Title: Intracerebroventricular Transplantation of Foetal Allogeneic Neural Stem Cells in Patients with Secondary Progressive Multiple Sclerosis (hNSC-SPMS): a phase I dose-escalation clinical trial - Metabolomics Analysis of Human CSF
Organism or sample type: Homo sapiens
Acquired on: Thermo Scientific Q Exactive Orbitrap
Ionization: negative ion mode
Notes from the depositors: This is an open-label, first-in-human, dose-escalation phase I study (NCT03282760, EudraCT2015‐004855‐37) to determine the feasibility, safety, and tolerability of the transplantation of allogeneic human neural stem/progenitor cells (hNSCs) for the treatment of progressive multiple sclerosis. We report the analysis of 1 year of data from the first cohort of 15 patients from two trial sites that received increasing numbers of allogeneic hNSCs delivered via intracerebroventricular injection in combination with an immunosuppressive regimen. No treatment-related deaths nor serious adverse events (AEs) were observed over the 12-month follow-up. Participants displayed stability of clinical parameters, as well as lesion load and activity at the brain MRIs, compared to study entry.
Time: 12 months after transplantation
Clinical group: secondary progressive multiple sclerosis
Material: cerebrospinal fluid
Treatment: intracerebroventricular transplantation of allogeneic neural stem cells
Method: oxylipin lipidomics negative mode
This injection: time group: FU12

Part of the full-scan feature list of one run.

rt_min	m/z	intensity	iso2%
3.55	289.9368	1.5e5	-
3.55	159.8928	7.5e4	-
3.55	178.9768	7.1e4	-
3.55	103.9188	3.5e4	-
3.55	231.9315	3.1e4	-
3.55	127.0136	3.0e4	-
3.55	160.9977	2.5e4	-
3.55	209.1176	2.0e4	-
3.55	223.1216	3.4e4	-
3.55	147.0552	2.7e4	-
3.55	329.1966	2.5e4	-
3.55	239.1649	2.4e4	-
3.55	102.9321	2.2e4	-
3.56	303.9886	1.2e5	-
3.56	160.8917	7.2e4	-
3.56	376.0243	2.9e4	-
3.57	431.2646	3.4e4	-
3.57	190.0978	2.2e4	-
3.57	301.2020	2.1e4	-
3.57	191.1072	5.0e4	-
3.58	459.2027	1.0e5	-
3.58	309.1707	4.7e4	-
3.58	235.9258	4.3e4	-
3.58	289.0691	3.5e4	-
3.58	351.0344	1.8e5	52
3.58	515.1216	1.5e5	-
3.58	211.1332	5.4e4	-
3.58	505.0930	4.0e4	-
3.58	253.9549	2.5e4	-
3.58	155.0703	2.5e4	-
3.58	206.9722	2.3e4	-
3.58	207.9309	2.3e4	-
3.59	227.0039	3.3e5	-
3.59	223.3755	1.8e5	-
3.59	239.4450	7.9e4	-
3.59	235.9439	4.2e4	-
3.59	229.1801	3.5e4	-
3.59	208.9758	2.5e4	-
3.59	200.8581	2.1e4	-
3.59	264.0298	2.0e4	-
3.60	292.9950	3.9e4	-
3.60	243.1238	2.2e4	-
3.60	249.9780	1.5e5	-
3.60	118.9255	5.0e4	-
3.60	361.0635	4.2e4	-
3.60	500.0901	3.8e4	-
3.60	405.0896	3.0e4	-
3.60	228.0029	2.7e4	-
3.60	413.9743	2.4e4	-
3.61	315.0580	1.2e5	-
3.61	243.0178	3.0e4	-
3.61	209.1540	2.4e4	-
3.61	161.9611	2.7e4	-
3.62	221.0817	2.5e5	-
3.62	601.3230	1.5e5	-
3.62	623.3051	2.2e4	-
3.63	325.2495	5.5e4	-
3.63	660.1687	5.4e4	-
3.63	419.0508	5.1e4	-
3.63	427.0321	3.5e4	-
3.64	445.2960	2.2e5	-
3.64	499.0899	9.8e4	-
3.64	513.2833	2.8e4	-
3.64	283.1339	3.6e4	-
3.65	118.9255	5.2e4	-
3.65	449.1507	2.3e4	-
3.66	150.0080	1.8e5	-
3.66	167.0192	1.8e5	-
3.66	187.0968	1.1e5	-
3.66	532.0377	6.5e4	-
3.66	286.0643	6.3e4	-
3.66	150.0117	5.6e4	-
3.66	287.0618	4.5e4	-
3.66	165.0184	4.5e4	-
3.66	150.9877	4.2e4	-
3.66	249.1531	3.2e4	-
3.66	193.0862	2.6e4	-
3.66	222.9332	2.1e4	-
3.66	222.6791	1.4e5	-
3.66	239.4449	8.5e4	-
3.66	238.6725	7.3e4	-
3.66	225.1127	6.0e4	-
3.66	251.1286	2.4e4	-
3.67	195.1384	3.0e5	-
3.67	239.1284	1.9e5	-
3.67	199.1334	9.4e4	-
3.67	307.1166	4.0e4	-
3.67	401.2540	2.5e4	-
3.67	179.0817	2.1e4	-
3.67	743.1399	4.3e4	-
3.68	311.0628	3.5e4	-
3.69	223.3793	5.2e4	-
3.69	269.1312	5.1e4	-
3.69	118.9256	5.1e4	-
3.69	309.1707	4.4e4	-
3.70	451.0225	4.6e4	-
3.70	343.2124	2.8e4	-
3.71	501.2046	5.6e4	-
3.71	295.1338	4.9e4	-
3.72	216.1236	3.4e4	-
3.72	201.1127	4.4e4	-
3.72	346.1773	3.3e4	-
3.72	201.9403	2.1e4	-
3.73	558.1193	1.4e5	-
3.73	315.1369	1.2e5	-
3.73	658.1347	3.5e4	-
3.73	127.0388	3.0e4	-
3.73	267.1604	2.4e4	-
3.73	301.0231	2.9e5	-
3.73	367.0292	2.4e5	48
3.73	255.2330	1.9e5	-
3.73	329.2334	1.8e5	-
3.73	503.2288	1.2e5	-
3.73	241.0024	1.1e5	-
3.73	301.0057	8.5e4	-
3.73	421.0844	7.8e4	-
3.73	345.2282	6.3e4	-
3.73	573.3645	6.2e4	-
3.73	259.0130	6.0e4	-
3.73	284.9743	5.3e4	-
3.73	323.2205	4.4e4	-
3.73	669.4377	3.8e4	-
3.73	302.0223	3.7e4	-
3.73	458.1856	3.7e4	-
3.73	517.2437	2.8e4	-
3.73	554.1247	2.8e4	-
3.73	458.1677	2.6e4	-
3.73	327.1636	2.4e4	-
3.73	317.0544	2.3e4	-
3.74	375.0245	2.5e5	-
3.74	283.1105	1.5e5	-
3.74	315.0580	1.5e5	-
3.74	282.9948	1.1e5	-
3.74	227.1650	8.8e4	-
3.74	208.9756	6.3e4	-
3.74	243.0178	6.2e4	-
3.74	411.1580	6.0e4	-
3.74	405.0894	4.8e4	-
3.74	361.0633	4.5e4	-
3.74	626.1074	2.5e4	-
3.74	335.0461	2.5e4	-
3.74	281.1431	2.4e4	-
3.74	401.2542	2.2e4	-
3.75	236.1051	2.0e5	-
3.75	351.0345	1.1e5	-
3.75	222.6829	8.2e4	-
3.75	353.0312	4.2e4	-
3.75	316.0571	3.2e4	-
3.75	221.1542	1.4e5	-
3.75	361.1634	9.3e4	-
3.75	238.6766	3.7e4	-
3.75	220.1464	3.6e4	-
3.75	160.9726	2.8e4	-
3.76	222.6782	8.6e4	-
3.76	439.1526	3.6e4	-
3.76	431.2283	2.8e4	-
3.76	705.3285	3.2e5	-
3.77	467.2649	1.7e5	-
3.77	237.0437	7.2e4	-
3.77	279.1580	5.4e4	-
3.77	309.0835	4.4e4	-
3.77	253.0750	4.3e4	-
3.77	695.2998	3.5e4	-
3.77	331.2492	2.8e4	-
3.78	257.1757	2.8e5	-
3.78	253.1442	2.1e4	-
3.78	445.2961	4.6e4	-
3.78	315.1810	3.9e4	-
3.78	393.2284	3.6e4	-
3.80	464.2371	4.0e4	-
3.80	237.1164	3.4e4	-
3.80	289.0869	2.3e4	-
3.80	343.2125	1.2e5	-
3.80	431.2194	9.9e4	31
3.80	495.2602	6.6e4	-
3.80	341.2333	3.3e4	-
3.81	242.1757	3.6e4	-
3.82	285.1343	1.3e5	-
3.82	211.0605	4.0e4	-
3.82	431.2647	4.0e4	-
3.82	327.1636	3.4e4	-
3.82	249.1128	2.3e4	-
3.83	315.1369	3.7e4	-
3.83	404.1500	2.3e4	-
3.83	375.0245	2.9e5	16
3.83	411.0008	3.3e4	-
3.84	425.0534	1.0e5	46
3.84	365.0343	6.2e4	-
3.84	394.2963	5.1e4	-
3.84	359.0103	4.0e4	-
3.84	761.3547	2.6e4	-
3.85	431.0326	2.5e5	24
3.85	243.1964	1.1e5	-
3.85	449.0434	4.8e4	-
3.85	213.0252	2.6e4	-
3.85	291.0160	2.2e4	-
3.85	151.9873	2.1e4	-
3.85	168.0187	2.5e5	-
3.85	195.0143	2.5e5	-
3.85	209.0665	2.1e5	-
3.85	483.9981	2.0e5	10
3.85	150.9877	1.7e5	-
3.85	275.0364	1.1e5	-
3.85	137.0264	8.8e4	-
3.85	384.9901	7.9e4	-
3.85	384.9498	7.5e4	-
3.85	387.9883	6.9e4	-
3.85	211.0458	5.9e4	-
3.85	277.0334	5.2e4	-
3.85	381.9501	5.0e4	-
3.85	353.0404	4.5e4	-
3.85	329.0914	4.3e4	-
3.85	323.1841	4.3e4	-
3.85	289.0588	4.0e4	-
3.85	378.9512	3.5e4	-
3.85	624.0495	3.5e4	-
3.85	495.2994	3.3e4	-
3.85	380.9491	3.1e4	-
3.85	450.0435	2.8e4	-
3.85	196.0139	2.7e4	-
3.85	168.9984	2.6e4	-
3.85	319.0333	2.6e4	-
3.85	243.0355	2.4e4	-
3.85	475.1972	2.4e4	-
3.85	127.0387	2.1e4	-
3.85	522.0832	2.1e4	-
3.86	333.1380	3.0e5	9
3.86	224.0321	1.2e5	-
3.86	382.9490	5.8e4	-
3.86	285.5672	4.2e4	-
3.86	284.5606	4.1e4	-
3.86	383.9498	3.9e4	-
3.86	365.2183	2.6e4	-
3.86	241.2168	2.5e4	-
3.86	467.2797	7.1e4	-
3.86	243.0179	3.4e4	-
3.86	386.9526	3.1e4	-
3.86	405.0896	2.8e4	-
3.87	361.0634	3.4e5	12
3.87	316.0569	2.9e5	-
3.87	317.0542	1.9e5	-
3.87	351.0345	8.6e4	42
3.87	267.1239	4.8e4	-
3.87	313.2386	4.2e4	-
3.87	311.2229	3.3e4	-
3.87	318.0534	3.1e4	-
3.87	433.0122	2.8e4	-
3.87	253.1810	2.4e4	-
3.87	444.0397	2.0e4	-
3.88	447.0643	1.7e5	-
3.88	116.9196	4.3e4	-
3.88	197.1540	4.3e4	-
3.88	501.0517	3.9e4	-
3.88	503.0487	2.2e4	-
3.88	377.2579	5.1e4	-
3.88	273.1708	4.9e4	-
3.88	449.0616	3.5e4	-
3.88	327.2177	3.1e4	-
3.88	585.2856	2.4e4	-
3.89	241.1443	1.0e5	-
3.89	343.2966	2.8e4	-
3.89	573.3647	2.1e4	-
3.90	375.0245	3.2e5	14
3.90	386.2914	4.7e4	-
3.90	411.0010	3.6e4	-
3.90	393.1051	3.0e4	-
3.90	431.1839	2.9e5	-
3.90	357.0139	2.8e5	18
3.90	285.1343	9.6e4	-
3.90	211.0605	8.1e4	-
3.90	311.0630	5.2e4	-
3.90	421.1566	3.4e4	-
3.90	225.1493	3.0e4	-
3.91	302.0048	2.5e5	-
3.91	303.0024	1.7e5	-
3.91	427.0324	1.7e5	48
3.91	437.0614	1.0e5	95
3.91	368.9932	1.0e5	-
3.91	228.9658	7.7e4	-
3.91	481.0875	4.8e4	-
3.91	343.0525	3.7e4	-
3.91	347.0110	3.2e4	-
3.91	271.0131	2.3e4	-
3.91	477.9644	2.2e4	-
3.91	304.0021	2.1e4	-
3.92	150.9878	1.5e5	-
3.92	375.0597	1.0e5	-
3.92	249.1491	5.2e4	-
3.92	235.0072	5.1e4	-
3.92	211.0459	5.0e4	-
3.92	371.8115	4.9e4	-
3.92	150.0118	4.2e4	-
3.92	429.0471	4.2e4	-
3.92	151.0502	4.0e4	-
3.92	444.9958	3.2e4	-
3.92	505.0496	2.4e4	-
3.92	151.9873	2.3e4	-
3.92	355.0346	2.2e4	-
3.93	224.0321	1.1e5	-
3.93	417.0717	2.8e4	-
3.93	435.0821	7.6e4	-
3.93	479.1085	5.5e4	-
3.93	283.1553	4.2e4	-
3.94	431.0327	2.7e5	20
3.94	282.9948	1.5e5	-
3.94	302.0224	8.6e4	-
3.94	335.0032	8.0e4	54
3.94	229.1441	6.9e4	-
3.94	448.0644	6.3e4	-
3.94	311.1862	2.6e4	-
3.95	527.0205	2.4e5	32
3.95	436.9700	6.8e4	-
3.95	562.9974	3.7e4	62
3.95	303.0199	2.9e4	-
3.95	450.0434	2.2e4	-
3.95	283.9943	2.2e4	-
3.95	271.1916	1.5e5	-
3.95	266.1035	8.4e4	-
3.95	358.9934	3.6e4	-
3.95	357.2286	2.3e4	-
3.96	249.9780	4.2e4	-
3.96	507.2235	2.7e4	-
3.97	320.1901	6.8e4	-
3.97	307.1905	6.4e4	-
3.97	391.2704	5.2e4	-
3.97	371.8124	2.5e4	-
3.98	269.2122	1.5e5	-
3.98	291.0159	1.5e5	-
3.98	233.0280	1.2e5	-
3.98	421.0301	7.8e4	-
3.99	285.2072	2.8e5	-
3.99	375.0245	2.0e5	-
3.99	263.1287	7.9e4	-
3.99	411.0010	2.8e4	-
4.00	284.9743	4.0e4	-
4.00	388.3434	4.0e4	-
4.01	389.2547	2.7e4	-
4.02	345.0681	1.4e5	-
4.02	447.3116	6.0e4	-
4.02	501.0514	5.9e4	-
4.02	493.0693	3.8e4	-
4.02	335.1173	2.2e4	-
4.02	433.0123	2.1e4	-
4.02	367.0141	5.2e4	-
4.02	257.2123	5.1e4	-
4.02	341.1787	3.5e4	-
4.02	431.1232	3.4e4	-
4.03	301.0231	2.4e5	-
4.03	687.3176	9.5e4	-
4.03	226.0065	7.7e4	-
4.03	357.1493	5.9e4	-
4.03	353.0490	4.2e4	-
4.03	458.9687	4.2e4	-
4.03	457.9691	3.8e4	-
4.03	269.1509	3.0e4	-
4.03	361.0633	3.0e4	-
4.03	301.0408	3.1e5	-
4.03	316.0574	2.9e5	-
4.03	133.0678	1.6e5	-
4.03	240.0636	1.4e5	-
4.03	138.0259	1.3e5	-
4.03	239.0230	1.3e5	-
4.03	159.0084	8.5e4	-
4.03	264.9831	7.4e4	-
4.03	281.0157	5.7e4	-
4.03	287.2225	4.6e4	-
4.03	403.0481	4.5e4	-
4.03	456.9676	4.4e4	-
4.03	417.0015	4.0e4	-
4.03	455.9852	3.8e4	-
4.03	341.0738	3.5e4	-
4.03	151.0783	3.5e4	-
4.03	579.9993	3.3e4	-
4.03	417.2281	2.8e4	-
4.03	124.0391	2.6e4	-
4.03	325.2381	2.4e4	-
4.03	207.1132	2.3e4	-
4.03	269.1761	2.1e4	-
4.04	558.0169	2.0e5	20
4.04	297.5808	1.9e5	-
4.04	317.0546	1.9e5	-
4.04	381.0535	1.8e5	-
4.04	680.0758	1.4e5	60
4.04	403.1103	4.9e4	-
4.04	153.0576	4.4e4	-
4.04	383.0508	4.3e4	-
4.04	511.1168	4.2e4	-
4.04	343.0525	3.3e4	-
4.04	455.9691	3.1e4	-
4.04	417.9981	2.9e4	-
4.04	139.0865	2.3e4	-
4.04	423.1926	2.3e4	-
4.04	429.0474	2.2e4	-
4.04	312.4999	2.3e5	-
4.04	296.5122	1.3e5	-
4.04	451.0225	1.1e5	-
4.04	435.2957	9.4e4	-
4.04	416.0017	8.6e4	-
4.04	413.0030	8.2e4	50
4.04	382.0532	7.9e4	-
